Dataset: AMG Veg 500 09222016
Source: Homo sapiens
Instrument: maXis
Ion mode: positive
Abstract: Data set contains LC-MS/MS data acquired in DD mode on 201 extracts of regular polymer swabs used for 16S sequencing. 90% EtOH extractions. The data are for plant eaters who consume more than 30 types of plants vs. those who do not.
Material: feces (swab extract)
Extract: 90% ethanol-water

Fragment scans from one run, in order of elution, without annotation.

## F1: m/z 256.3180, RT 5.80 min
n	ProductMz	rel. int.
1	256.3167	1000
2	196.1822	45
3	136.1438	33
4	113.9852	21
5	111.1105	49
6	102.1121	36
7	91.0736	39
8	88.0931	131

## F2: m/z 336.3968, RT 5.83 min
n	ProductMz	rel. int.
1	336.3968	1000
2	225.2277	89
3	224.2238	822
4	196.1772	19
5	195.1712	122
6	194.1615	80
7	152.1731	51
8	150.1557	118

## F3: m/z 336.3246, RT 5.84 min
n	ProductMz	rel. int.
1	336.3241	1000
2	225.1797	139
3	224.1751	872
4	195.1293	138
5	194.1224	92
6	164.1404	20
7	152.1368	34
8	150.1228	136
9	109.1252	18

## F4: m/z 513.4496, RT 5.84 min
n	ProductMz	rel. int.
1	513.4496	1000
2	456.4338	10
3	455.4315	30
4	312.3649	9
5	311.3618	75
6	276.1702	15
7	275.1697	81
8	133.1146	5
9	89.0795	14

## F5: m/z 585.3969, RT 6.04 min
n	ProductMz	rel. int.
1	585.3954	1000
2	583.8798	17
3	583.3747	46
4	582.8749	18
5	581.8580	14
6	572.4865	10
7	529.3967	13
8	441.2902	13
9	352.2472	13
10	287.2672	12
11	280.2190	13
12	266.2874	14
13	175.0994	9
14	138.0089	10
15	131.0843	15
16	123.0658	9
17	103.0410	14
18	81.0714	12

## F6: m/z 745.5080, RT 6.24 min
n	ProductMz	rel. int.
1	745.5078	1000
2	743.5109	6
3	742.5529	11
4	741.5578	6
5	725.5587	5
6	682.5089	6
7	681.5125	6
8	601.3861	8
9	545.3275	9
10	313.2987	8
11	312.2962	55
12	311.2935	127
13	228.2021	13
14	227.2021	22
15	177.1110	6
16	171.1376	16
17	133.0859	14
18	89.0610	8

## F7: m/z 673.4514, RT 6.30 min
n	ProductMz	rel. int.
1	673.4512	1000
2	629.4171	7
3	617.4471	8
4	616.4438	13
5	615.4488	38
6	407.1947	18
7	389.1859	10
8	363.1625	29
9	312.3023	7
10	311.2960	8
11	275.1103	14
12	231.0786	6
13	227.2012	84
14	199.1703	20
15	171.1366	48
16	127.1100	6
17	119.0863	8
18	107.0832	6

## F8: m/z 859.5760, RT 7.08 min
n	ProductMz	rel. int.
1	859.5771	1000
2	857.6024	20
3	856.6353	37
4	855.6806	125
5	855.6136	57
6	854.6818	10
7	661.4049	9
8	660.3956	7
9	659.3999	9
10	633.3769	13
11	557.3630	7
12	545.3294	11
13	457.2751	9
14	255.2268	11
15	228.2004	22
16	227.2007	43
17	145.1008	9
18	117.0896	10

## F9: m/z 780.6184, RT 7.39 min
n	ProductMz	rel. int.
1	780.6206	1000
2	776.5158	35
3	693.9946	9
4	367.3615	31
5	311.2918	21
6	311.0485	9
7	283.2697	20
8	255.2294	28
9	229.2027	11
10	228.2018	57
11	227.2001	364
12	200.1512	9
13	199.1706	25
14	183.1241	15
15	143.1090	21
16	117.0879	9
17	111.0768	10
18	95.0863	10

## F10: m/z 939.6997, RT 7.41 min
n	ProductMz	rel. int.
1	359.2793	38
2	284.2666	45
3	283.2621	320
4	256.2343	187
5	255.2314	1000
6	228.2032	132
7	227.1996	969
8	200.1701	43
9	199.1687	313
10	133.0862	25

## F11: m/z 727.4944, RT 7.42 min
n	ProductMz	rel. int.
1	727.4990	1000
2	725.5567	19
3	725.5194	17
4	724.5444	33
5	723.5421	11
6	527.3124	17
7	502.3092	70
8	501.3008	252
9	473.2677	19
10	457.2782	16
11	413.2459	18
12	405.8635	11
13	320.1362	10
14	319.1362	46
15	311.2928	15
16	228.2012	25
17	227.1997	39
18	121.1038	10

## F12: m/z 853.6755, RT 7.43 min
n	ProductMz	rel. int.
1	853.6746	1000
2	851.5878	17
3	850.7307	9
4	850.6515	13
5	850.5709	12
6	849.7245	28
7	849.5928	13
8	809.0085	11
9	807.9969	40
10	693.9860	7
11	325.2731	7
12	312.2959	31
13	311.2947	45
14	284.2633	20
15	283.2635	40
16	228.2098	7
17	227.1976	15
18	89.0612	9

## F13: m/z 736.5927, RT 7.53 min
n	ProductMz	rel. int.
1	736.5920	1000
2	733.4905	27
3	732.5505	15
4	699.4649	14
5	674.4788	11
6	367.3568	19
7	311.2913	31
8	283.2644	15
9	255.2261	37
10	233.1731	20
11	228.2015	53
12	227.1997	393
13	199.1691	21
14	171.1357	35
15	143.1063	40
16	119.0985	12
17	116.0679	11
18	109.0985	16

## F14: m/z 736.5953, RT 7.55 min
n	ProductMz	rel. int.
1	736.5941	1000
2	734.4906	47
3	733.9849	32
4	733.4941	104
5	619.4803	32
6	598.3923	42
7	311.2930	137
8	309.2827	30
9	256.2321	34
10	255.2336	80
11	228.2036	104
12	227.2000	478
13	200.1321	28
14	199.1732	74
15	175.1320	45
16	171.1389	59
17	143.1067	81
18	117.0901	36

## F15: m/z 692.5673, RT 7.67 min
n	ProductMz	rel. int.
1	692.5687	1000
2	690.9833	14
3	690.4594	17
4	415.2983	22
5	414.3016	64
6	359.2913	18
7	312.3023	13
8	311.3148	22
9	304.1882	17
10	283.2624	28
11	256.2322	21
12	228.2009	156
13	227.1994	410
14	185.1062	13
15	171.1181	15
16	155.1055	14
17	143.1033	19
18	117.0696	14

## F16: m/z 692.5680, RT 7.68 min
n	ProductMz	rel. int.
1	692.5671	1000
2	689.4572	38
3	620.1754	13
4	522.3915	15
5	521.3953	16
6	489.3290	14
7	415.3110	22
8	414.3002	76
9	401.9593	13
10	311.2974	39
11	283.2637	22
12	228.2065	41
13	227.1997	392
14	211.1734	15
15	205.1603	22
16	201.1620	15
17	199.1679	44
18	123.0443	14

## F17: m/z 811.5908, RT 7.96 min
n	ProductMz	rel. int.
1	811.5908	1000
2	809.6491	235
3	809.5568	6
4	808.6547	52
5	807.6559	8
6	640.4426	6
7	639.4450	6
8	529.3370	9
9	334.1692	6
10	311.2894	10
11	310.2831	22
12	309.2770	29
13	283.2685	7
14	227.1997	18
15	200.1748	8
16	199.1692	35
17	171.1353	8
18	81.0688	8

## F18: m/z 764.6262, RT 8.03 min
n	ProductMz	rel. int.
1	764.6249	1000
2	761.5185	8
3	760.5247	6
4	682.8560	6
5	311.2976	9
6	309.2767	16
7	283.2587	16
8	256.2340	16
9	255.2305	166
10	249.2152	7
11	229.2065	6
12	228.2020	14
13	227.1988	117
14	200.1703	6
15	199.1683	42
16	171.1349	12
17	101.1017	8
18	95.0828	6

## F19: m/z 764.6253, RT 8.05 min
n	ProductMz	rel. int.
1	764.6243	1000
2	762.6063	46
3	762.0184	14
4	421.7617	14
5	385.8058	15
6	339.2950	15
7	310.2775	16
8	309.2796	96
9	283.2663	19
10	256.2370	26
11	255.2311	209
12	228.2036	32
13	227.1981	160
14	199.1691	180
15	171.1392	40
16	137.1097	15
17	121.0664	14
18	83.0858	20

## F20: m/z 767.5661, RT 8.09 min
n	ProductMz	rel. int.
1	767.5654	1000
2	765.6274	33
3	765.5457	6
4	764.6211	38
5	595.4146	7
6	395.3850	12
7	311.2909	40
8	310.2833	12
9	309.2798	5
10	305.2471	7
11	283.2647	7
12	255.2221	9
13	227.1954	10
14	226.8839	6
15	200.1771	11
16	199.1695	21
17	172.1471	7
18	119.0894	7

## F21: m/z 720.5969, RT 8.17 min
n	ProductMz	rel. int.
1	720.5994	1000
2	395.3922	27
3	330.1530	11
4	311.2879	30
5	309.1502	15
6	306.1358	11
7	300.2395	14
8	256.2313	32
9	256.2077	12
10	255.2290	108
11	229.2139	12
12	228.1998	18
13	227.1999	200
14	181.1548	12
15	181.0522	14
16	177.1681	13
17	147.1088	13
18	135.1153	12

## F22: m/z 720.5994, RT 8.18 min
n	ProductMz	rel. int.
1	720.6008	1000
2	717.5213	14
3	666.5291	12
4	396.3961	18
5	395.3977	16
6	339.1956	13
7	309.2740	20
8	283.2653	23
9	256.2360	62
10	255.2310	161
11	228.2040	27
12	227.2008	158
13	222.1438	12
14	217.1054	12
15	199.1703	31
16	188.0887	14
17	109.1067	12
18	83.0870	11

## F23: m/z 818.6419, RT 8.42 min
n	ProductMz	rel. int.
1	816.6158	55
2	815.6132	234
3	814.6085	429
4	311.2870	21
5	310.2814	167
6	309.2785	866
7	228.2035	143
8	227.1994	1000

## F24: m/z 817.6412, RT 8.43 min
n	ProductMz	rel. int.
1	815.6116	209
2	814.6104	698
3	813.6050	684
4	311.2896	26
5	310.2824	198
6	309.2785	896
7	228.2026	135
8	227.1994	1000

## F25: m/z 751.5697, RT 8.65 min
n	ProductMz	rel. int.
1	751.5693	1000
2	749.6320	103
3	748.6286	229
4	748.5201	10
5	551.3907	5
6	310.2780	7
7	283.2611	25
8	255.2301	35
9	227.1998	52
10	166.1013	5

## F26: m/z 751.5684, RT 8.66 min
n	ProductMz	rel. int.
1	751.5698	1000
2	749.6342	99
3	748.6326	197
4	748.5323	7
5	310.2763	6
6	309.2767	15
7	284.2695	5
8	283.2630	19
9	255.2339	16
10	228.2003	6
11	227.2000	32

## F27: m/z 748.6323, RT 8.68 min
n	ProductMz	rel. int.
1	748.6348	1000
2	746.6130	177
3	746.5317	20
4	745.5880	20
5	552.4003	18
6	551.3891	19
7	469.3136	47
8	311.2914	30
9	310.2860	81
10	309.2759	371
11	291.2773	24
12	283.2623	114
13	276.1398	17
14	255.2310	78
15	228.2048	71
16	227.2015	726
17	111.1155	22
18	95.0855	20

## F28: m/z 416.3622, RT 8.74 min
n	ProductMz	rel. int.
1	416.3624	585
2	219.1364	24
3	205.1185	104
4	191.1060	128
5	177.0897	159
6	176.0812	25
7	175.1120	27
8	159.0794	24
9	152.0800	89
10	151.0748	1000
11	150.0676	127
12	149.0977	25
13	135.0804	24
14	122.0697	39

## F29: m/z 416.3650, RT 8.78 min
n	ProductMz	rel. int.
1	416.3643	820
2	205.1194	56
3	191.1064	158
4	178.0966	20
5	177.0907	83
6	173.0930	23
7	152.0789	111
8	151.0750	1000
9	150.0680	123
10	149.0965	27
11	135.0802	40
12	123.0813	72
13	122.0735	38
14	121.0638	24

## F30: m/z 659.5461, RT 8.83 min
n	ProductMz	rel. int.
1	311.2949	44
2	285.2660	22
3	284.2663	160
4	283.2628	1000
5	256.2349	137
6	255.2309	719
7	229.2063	23
8	228.2020	140
9	227.1996	994
10	199.1674	26
11	95.0850	26
